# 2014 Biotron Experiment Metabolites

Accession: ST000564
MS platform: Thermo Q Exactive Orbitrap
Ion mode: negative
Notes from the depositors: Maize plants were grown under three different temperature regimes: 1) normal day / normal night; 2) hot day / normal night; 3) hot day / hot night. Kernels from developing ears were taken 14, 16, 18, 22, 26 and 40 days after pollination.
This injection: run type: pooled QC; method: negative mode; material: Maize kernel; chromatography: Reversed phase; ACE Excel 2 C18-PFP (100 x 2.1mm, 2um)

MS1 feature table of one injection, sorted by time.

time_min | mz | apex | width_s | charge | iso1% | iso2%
5.13 | 146.961 | 1.7e5 | 4 | - | - | -
5.13 | 330.922 | 3.2e4 | 241 | - | - | -
5.14 | 196.885 | 1.6e4 | 5 | - | - | -
5.15 | 111.008 | 2.1e4 | 2 | - | - | -
5.15 | 324.907 | 1.6e4 | 7 | - | - | -
5.15 | 132.946 | 1.5e4 | 9 | - | - | -
5.16 | 224.963 | 1.5e5 | 305 | - | - | -
5.16 | 90.994 | 3.6e4 | 9 | - | - | -
5.16 | 91.027 | 2.4e4 | 6 | - | - | -
5.16 | 194.946 | 1.8e4 | 2 | - | - | -
5.17 | 379.921 | 1.7e4 | 5 | - | - | -
5.17 | 94.995 | 1.6e4 | 6 | - | - | -
5.17 | 260.916 | 1.5e4 | 2 | - | - | -
5.19 | 143.035 | 1.7e4 | 6 | - | - | -
5.20 | 111.009 | 2.1e4 | 7 | - | - | -
5.20 | 118.951 | 2.0e4 | 11 | - | - | -
5.21 | 134.993 | 3.1e4 | 2 | - | - | -
5.21 | 136.015 | 1.6e4 | 10 | - | - | -
5.21 | 88.965 | 3.0e4 | 21 | - | - | -
5.23 | 134.993 | 3.3e4 | 4 | - | - | -
5.23 | 536.897 | 1.9e4 | 21 | - | - | -
5.23 | 156.963 | 1.8e4 | 84 | - | - | -
5.23 | 113.017 | 2.6e4 | 8 | - | - | -
5.25 | 438.871 | 1.7e4 | 25 | - | - | -
5.25 | 304.903 | 1.6e4 | 17 | - | - | -
5.26 | 238.877 | 2.4e4 | 5 | - | - | -
5.26 | 259.919 | 1.6e4 | 4 | - | - | -
5.26 | 172.940 | 8.4e4 | 311 | - | - | -
5.26 | 530.880 | 1.5e4 | 4 | - | - | -
5.27 | 112.982 | 4.6e4 | 2 | - | - | -
5.27 | 202.969 | 2.5e4 | 70 | - | - | -
5.27 | 201.968 | 6.4e4 | 279 | - | - | -
5.27 | 190.888 | 1.8e4 | 3 | - | - | -
5.27 | 202.913 | 1.5e4 | 7 | - | - | -
5.29 | 111.008 | 2.1e4 | 1 | - | - | -
5.29 | 244.897 | 1.5e4 | 7 | - | - | -
5.29 | 75.008 | 7.2e4 | 29 | - | - | -
5.29 | 130.966 | 2.0e4 | 5 | - | - | -
5.29 | 103.040 | 1.5e4 | 4 | - | - | -
5.30 | 134.993 | 3.2e4 | 4 | - | - | -
5.30 | 89.010 | 2.7e4 | 2 | - | - | -
5.30 | 113.018 | 2.0e4 | 2 | - | - | -
5.30 | 89.075 | 1.6e4 | 14 | - | - | -
5.30 | 379.921 | 1.5e4 | 9 | - | - | -
5.30 | 88.978 | 4.4e4 | 12 | - | - | -
5.30 | 112.972 | 3.4e4 | 5 | - | - | -
5.31 | 302.898 | 2.2e4 | 5 | - | - | -
5.31 | 298.943 | 1.6e4 | 12 | - | - | -
5.32 | 112.954 | 2.5e4 | 3 | - | - | -
5.32 | 184.970 | 2.1e4 | 57 | - | - | -
5.32 | 374.886 | 1.6e4 | 13 | - | - | -
5.32 | 92.006 | 1.8e5 | 1 | - | - | -
5.32 | 88.966 | 2.9e4 | 4 | - | - | -
5.34 | 142.975 | 5.1e4 | 548 | - | - | -
5.34 | 91.026 | 2.6e4 | 11 | - | - | -
5.35 | 91.013 | 4.2e4 | 4 | - | - | -
5.35 | 114.003 | 1.5e4 | 10 | - | - | -
5.35 | 306.898 | 1.7e4 | 5 | - | - | -
5.36 | 464.869 | 1.5e4 | 3 | - | - | -
5.36 | 131.035 | 1.8e4 | 13 | - | - | -
5.37 | 134.993 | 3.1e4 | 2 | - | - | -
5.37 | 112.982 | 5.0e4 | 13 | - | - | -
5.38 | 340.937 | 1.8e4 | 5 | - | - | -
5.39 | 178.903 | 1.8e4 | 14 | - | - | -
5.39 | 134.993 | 2.9e4 | 1 | - | - | -
5.40 | 90.993 | 6.4e4 | 2 | - | - | -
5.40 | 89.010 | 2.4e4 | 3 | - | - | -
5.41 | 268.952 | 8.1e4 | 292 | - | - | -
5.42 | 219.893 | 1.6e4 | 2 | - | - | -
5.42 | 276.934 | 3.4e4 | 275 | - | - | -
5.42 | 91.013 | 3.1e4 | 2 | - | - | -
5.45 | 112.972 | 3.0e4 | 5 | - | - | -
5.46 | 111.009 | 2.4e4 | 11 | - | - | -
5.46 | 90.981 | 2.1e4 | 7 | - | - | -
5.46 | 160.918 | 1.7e4 | 2 | - | - | -
5.47 | 91.027 | 2.6e4 | 2 | - | - | -
5.48 | 322.872 | 1.9e4 | 3 | - | - | -
5.48 | 340.937 | 1.7e4 | 2 | - | - | -
5.48 | 246.970 | 1.6e4 | 13 | - | - | -
5.49 | 91.013 | 3.2e4 | 6 | - | - | -
5.50 | 92.007 | 1.8e5 | 4 | - | - | -
5.50 | 111.008 | 2.4e4 | 3 | - | - | -
5.51 | 91.026 | 2.8e4 | 11 | - | - | -
5.51 | 229.916 | 2.1e4 | 17 | - | - | -
5.51 | 159.894 | 1.8e4 | 8 | - | - | -
5.52 | 190.888 | 1.7e4 | 7 | - | - | -
5.52 | 112.972 | 3.5e4 | 2 | - | - | -
5.52 | 316.906 | 3.3e4 | 352 | - | - | -
5.54 | 96.960 | 1.8e5 | 7 | - | - | -
5.54 | 146.961 | 1.8e5 | 10 | - | - | -
5.55 | 92.007 | 1.7e5 | 7 | - | - | -
5.55 | 392.874 | 1.7e4 | 9 | - | - | -
5.55 | 219.893 | 1.6e4 | 9 | - | - | -
5.56 | 78.958 | 3.8e4 | 81 | - | - | -
5.57 | 75.008 | 6.6e4 | 9 | - | - | -
5.57 | 111.008 | 2.1e4 | 4 | - | - | -
5.58 | 314.932 | 9.2e4 | 302 | - | - | -
5.58 | 139.015 | 1.8e4 | 8 | - | - | -
5.59 | 75.008 | 6.4e4 | 4 | - | - | -
5.59 | 332.895 | 2.7e4 | 183 | - | - | -
5.61 | 112.972 | 3.2e4 | 4 | - | - | -
5.62 | 112.953 | 2.5e4 | 12 | - | - | -
5.62 | 123.020 | 1.9e4 | 9 | - | - | -
5.62 | 304.903 | 1.5e4 | 12 | - | - | -
5.63 | 302.898 | 2.1e4 | 2 | - | - | -
5.64 | 328.907 | 1.5e4 | 4 | - | - | -
5.65 | 88.965 | 2.9e4 | 12 | - | - | -
5.65 | 112.954 | 2.5e4 | 10 | - | - | -
5.65 | 134.993 | 3.0e4 | 7 | - | - | -
5.66 | 238.877 | 1.7e4 | 3 | - | - | -
5.67 | 219.893 | 1.8e4 | 5 | - | - | -
5.68 | 186.917 | 1.7e4 | 7 | - | - | -
5.69 | 160.893 | 1.5e4 | 30 | - | - | -
5.73 | 219.051 | 1.5e4 | 6 | - | - | -
5.73 | 100.004 | 9.8e4 | 6 | - | - | -
5.73 | 110.036 | 2.0e4 | 11 | - | - | -
5.74 | 302.897 | 2.5e4 | 23 | - | - | -
5.74 | 326.879 | 1.5e4 | 8 | - | - | -
5.75 | 112.982 | 5.6e4 | 21 | - | - | -
5.75 | 392.874 | 1.9e4 | 4 | - | - | -
5.76 | 91.026 | 2.8e4 | 2 | - | - | -
5.77 | 92.007 | 1.8e5 | 10 | - | - | -
5.78 | 90.981 | 2.4e4 | 4 | - | - | -
5.78 | 112.954 | 2.1e4 | 4 | - | - | -
5.78 | 379.922 | 1.5e4 | 4 | - | - | -
5.79 | 75.008 | 7.5e4 | 5 | - | - | -
5.79 | 112.972 | 3.3e4 | 10 | - | - | -
5.79 | 244.897 | 1.7e4 | 9 | - | - | -
5.80 | 195.924 | 1.9e4 | 3 | - | - | -
5.81 | 259.919 | 1.5e4 | 4 | - | - | -
5.82 | 134.993 | 2.0e4 | 6 | - | - | -
5.82 | 178.903 | 1.6e4 | 9 | - | - | -
5.82 | 91.026 | 2.7e4 | 5 | - | - | -
5.82 | 113.017 | 2.4e4 | 6 | - | - | -
5.82 | 414.889 | 1.6e4 | 4 | - | - | -
5.83 | 336.858 | 1.6e4 | 3 | - | - | -
5.84 | 302.897 | 2.3e4 | 8 | - | - | -
5.86 | 146.961 | 1.7e5 | 65 | - | - | -
5.86 | 260.916 | 1.7e4 | 4 | - | - | -
5.86 | 136.015 | 1.6e4 | 18 | - | - | -
5.87 | 90.980 | 3.0e4 | 5 | - | - | -
5.88 | 112.973 | 3.6e4 | 3 | - | - | -
5.88 | 114.951 | 1.5e4 | 6 | - | - | -
5.89 | 355.819 | 1.5e4 | 6 | - | - | -
5.89 | 202.913 | 1.8e4 | 9 | - | - | -
5.89 | 238.877 | 1.5e4 | 5 | - | - | -
5.90 | 302.895 | 2.3e4 | 25 | - | - | -
5.90 | 111.009 | 1.8e4 | 2 | - | - | -
5.92 | 91.013 | 4.3e4 | 10 | - | - | -
5.92 | 242.899 | 1.6e4 | 6 | - | - | -
5.93 | 112.953 | 2.3e4 | 3 | - | - | -
5.93 | 111.009 | 2.2e4 | 11 | - | - | -
5.93 | 217.035 | 1.6e4 | 5 | - | - | -
5.93 | 90.980 | 2.4e4 | 3 | - | - | -
5.95 | 172.868 | 1.7e4 | 7 | - | - | -
5.95 | 75.008 | 8.3e4 | 14 | - | - | -
5.96 | 266.848 | 1.5e4 | 2 | - | - | -
5.98 | 91.026 | 2.7e4 | 9 | - | - | -
5.98 | 113.017 | 2.6e4 | 9 | - | - | -
5.98 | 90.981 | 1.7e4 | 3 | - | - | -
5.99 | 90.992 | 4.3e4 | 18 | - | - | -
6.01 | 148.025 | 1.8e4 | 28 | - | - | -
6.01 | 100.004 | 1.6e5 | 18 | - | - | -
6.02 | 91.027 | 2.5e4 | 3 | - | - | -
6.02 | 174.950 | 1.8e4 | 4 | - | - | -
6.03 | 72.992 | 6.0e4 | 36 | - | - | -
6.03 | 265.927 | 1.6e4 | 5 | - | - | -
6.04 | 113.018 | 2.5e4 | 4 | - | - | -
6.04 | 302.899 | 2.5e4 | 6 | - | - | -
6.05 | 85.004 | 3.0e4 | 54 | - | - | -
6.05 | 238.877 | 2.0e4 | 6 | - | - | -
6.06 | 194.946 | 1.7e4 | 32 | - | - | -
6.06 | 412.853 | 1.6e4 | 3 | - | - | -
6.08 | 100.004 | 1.4e5 | 4 | - | - | -
6.09 | 136.932 | 1.5e4 | 3 | - | - | -
6.10 | 160.940 | 1.6e4 | 15 | - | - | -
6.11 | 112.954 | 2.8e4 | 9 | - | - | -
6.12 | 90.980 | 2.8e4 | 9 | - | - | -
6.13 | 96.960 | 1.7e5 | 3 | - | - | -
6.14 | 112.961 | 1.5e4 | 8 | - | - | -
6.14 | 90.993 | 3.4e4 | 16 | - | - | -
6.15 | 103.003 | 3.4e4 | 45 | - | - | -
6.16 | 98.024 | 8.4e4 | 309 | - | - | -
6.16 | 75.008 | 8.3e4 | 12 | - | - | -
6.16 | 88.996 | 1.6e4 | 6 | - | - | -
6.16 | 100.004 | 1.4e5 | 3 | - | - | -
6.16 | 84.008 | 6.5e4 | 61 | - | - | -
6.17 | 91.026 | 2.9e4 | 6 | - | - | -
6.17 | 91.022 | 1.5e4 | 12 | - | - | -
6.17 | 113.011 | 1.5e4 | 11 | - | - | -
6.18 | 113.017 | 2.8e4 | 7 | - | - | -
6.18 | 191.019 | 1.6e4 | 5 | - | - | -
6.18 | 113.012 | 1.5e4 | 4 | - | - | -
6.18 | 103.040 | 1.5e4 | 19 | - | - | -
6.19 | 214.934 | 1.8e4 | 3 | - | - | -
6.21 | 112.954 | 2.9e4 | 4 | - | - | -
6.21 | 90.981 | 2.8e4 | 4 | - | - | -
6.22 | 91.012 | 4.3e4 | 3 | - | - | -
6.22 | 470.886 | 1.9e4 | 14 | - | - | -
6.23 | 264.928 | 1.5e4 | 11 | - | - | -
